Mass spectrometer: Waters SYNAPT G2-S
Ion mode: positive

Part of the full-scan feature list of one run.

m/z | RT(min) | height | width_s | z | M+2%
56.9652 | 0.52 | 9.0e3 | 15 | - | -
197.0773 | 0.52 | 7.6e3 | 16 | - | -
173.0126 | 0.54 | 6.5e5 | 24 | 1 | 3
245.0871 | 0.54 | 5.8e4 | 23 | 1 | 23
206.9953 | 0.54 | 3.8e4 | 20 | - | -
146.9743 | 0.54 | 3.3e4 | 28 | - | -
134.9969 | 0.54 | 2.9e4 | 24 | - | -
239.0872 | 0.54 | 2.8e4 | 20 | - | -
177.0058 | 0.54 | 2.0e4 | 28 | - | -
142.9430 | 0.54 | 1.1e4 | 22 | - | -
193.0168 | 0.54 | 1.0e4 | 17 | - | -
191.0498 | 0.54 | 1.0e4 | 14 | - | -
114.9481 | 0.54 | 9.8e3 | 19 | - | -
251.1071 | 0.54 | 9.6e3 | 14 | - | -
221.0106 | 0.54 | 7.6e3 | 12 | - | -
241.0324 | 0.54 | 7.0e3 | 14 | - | -
149.0392 | 0.54 | 6.4e3 | 14 | - | -
224.9836 | 0.54 | 6.4e3 | 19 | - | -
499.1886 | 0.54 | 5.1e3 | 9 | - | -
163.0056 | 0.54 | 5.1e3 | 15 | - | -
160.9536 | 0.55 | 5.6e4 | 25 | - | -
302.9698 | 0.55 | 2.0e4 | 19 | - | -
164.9848 | 0.55 | 1.3e4 | 23 | - | -
150.9692 | 0.55 | 1.3e4 | 21 | - | -
187.9879 | 0.55 | 1.1e4 | 22 | - | -
423.1369 | 0.55 | 6.9e3 | 10 | - | -
211.0565 | 0.55 | 3.6e3 | 10 | - | -
209.0334 | 0.57 | 3.0e4 | 24 | - | -
118.9430 | 0.57 | 2.9e4 | 28 | - | -
157.0350 | 0.57 | 2.7e4 | 28 | 1 | -
237.0914 | 0.57 | 2.1e4 | 16 | - | -
397.2671 | 0.57 | 2.0e4 | 37 | - | -
178.9639 | 0.57 | 1.7e4 | 23 | - | -
282.9884 | 0.57 | 1.6e4 | 28 | - | -
136.9536 | 0.57 | 9.2e3 | 20 | - | -
129.0038 | 0.57 | 7.8e3 | 30 | - | -
217.0381 | 0.57 | 7.5e3 | 20 | - | -
332.9703 | 0.57 | 5.4e3 | 22 | - | -
145.0079 | 0.57 | 5.2e3 | 11 | - | -
429.1521 | 0.57 | 5.2e3 | 12 | - | -
431.1696 | 0.57 | 4.7e3 | 22 | - | -
235.0494 | 0.57 | 4.0e3 | 15 | - | -
165.0245 | 0.57 | 3.4e3 | 28 | - | -
84.9603 | 0.59 | 3.1e5 | 32 | 1 | -
191.0229 | 0.59 | 2.8e5 | 24 | 1 | -
175.0454 | 0.59 | 2.9e4 | 26 | 1 | -
318.9425 | 0.59 | 1.3e4 | 21 | - | -
121.0082 | 0.59 | 1.0e4 | 21 | - | -
144.9809 | 0.59 | 8.7e3 | 24 | - | -
88.9531 | 0.59 | 8.1e3 | 30 | - | -
280.9926 | 0.59 | 7.5e3 | 25 | - | -
417.2309 | 0.59 | 5.6e3 | 11 | - | -
162.9911 | 0.59 | 4.5e3 | 23 | - | -
74.9534 | 0.59 | 3.8e3 | 20 | - | -
153.0343 | 0.59 | 3.8e3 | 26 | - | -
135.0237 | 0.60 | 1.2e4 | 25 | - | -
147.0142 | 0.60 | 8.2e3 | 35 | - | -
161.9559 | 0.60 | 4.0e3 | 8 | - | -
100.9325 | 0.60 | 3.4e3 | 17 | - | -
398.2728 | 0.62 | 5.5e3 | 24 | - | -
229.0553 | 0.62 | 4.6e3 | 28 | - | -
181.0654 | 0.62 | 3.4e3 | 8 | - | -
102.9705 | 0.64 | 4.0e4 | 33 | - | -
86.9932 | 0.64 | 5.0e3 | 27 | - | -
320.9805 | 0.64 | 4.2e3 | 14 | - | -
120.9809 | 0.67 | 1.0e4 | 33 | - | -
193.0561 | 0.67 | 4.4e3 | 24 | - | -
898.5529 | 0.67 | 2.6e3 | 49 | - | -
516.8215 | 0.69 | 3.0e3 | 12 | - | -
285.1746 | 0.71 | 2.4e3 | 32 | - | -
90.9482 | 0.72 | 6.0e3 | 33 | - | -
105.0037 | 0.72 | 4.8e3 | 30 | - | -
393.2844 | 0.72 | 4.1e3 | 10 | - | -
453.1836 | 0.72 | 3.3e3 | 32 | - | -
155.9748 | 0.74 | 4.7e3 | 31 | - | -
443.1637 | 0.74 | 2.8e3 | 29 | - | -
872.5388 | 0.74 | 2.5e3 | 22 | - | -
238.9672 | 0.74 | 2.2e3 | 6 | - | -
527.2278 | 0.76 | 4.1e3 | 10 | - | -
331.2159 | 0.78 | 3.2e3 | 28 | - | -
439.1828 | 0.83 | 2.5e3 | 11 | - | -
311.1515 | 0.83 | 2.3e3 | 5 | - | -
434.8524 | 0.85 | 2.7e3 | 19 | - | -
563.4643 | 0.85 | 2.1e3 | 9 | - | -
469.1562 | 0.85 | 2.1e3 | 8 | - | -
831.5686 | 0.86 | 2.5e3 | 13 | - | -
449.3742 | 0.86 | 2.4e3 | 10 | - | -
542.8206 | 0.88 | 2.3e3 | 20 | - | -
415.2713 | 0.88 | 2.2e3 | 8 | - | -
187.1267 | 0.88 | 2.0e3 | 11 | - | -
398.8968 | 0.90 | 2.0e3 | 22 | - | -
391.2125 | 0.90 | 1.9e3 | 18 | - | -
453.1990 | 0.91 | 3.1e3 | 14 | - | -
216.9224 | 0.93 | 2.3e3 | 22 | - | -
339.1988 | 0.95 | 2.3e3 | 17 | - | -
339.3453 | 0.95 | 1.6e3 | 8 | - | -
824.5353 | 0.98 | 3.0e3 | 10 | - | -
796.5106 | 0.98 | 2.5e3 | 48 | - | -
506.3162 | 0.98 | 1.9e3 | 25 | - | -
177.0915 | 1.00 | 2.0e3 | 6 | - | -
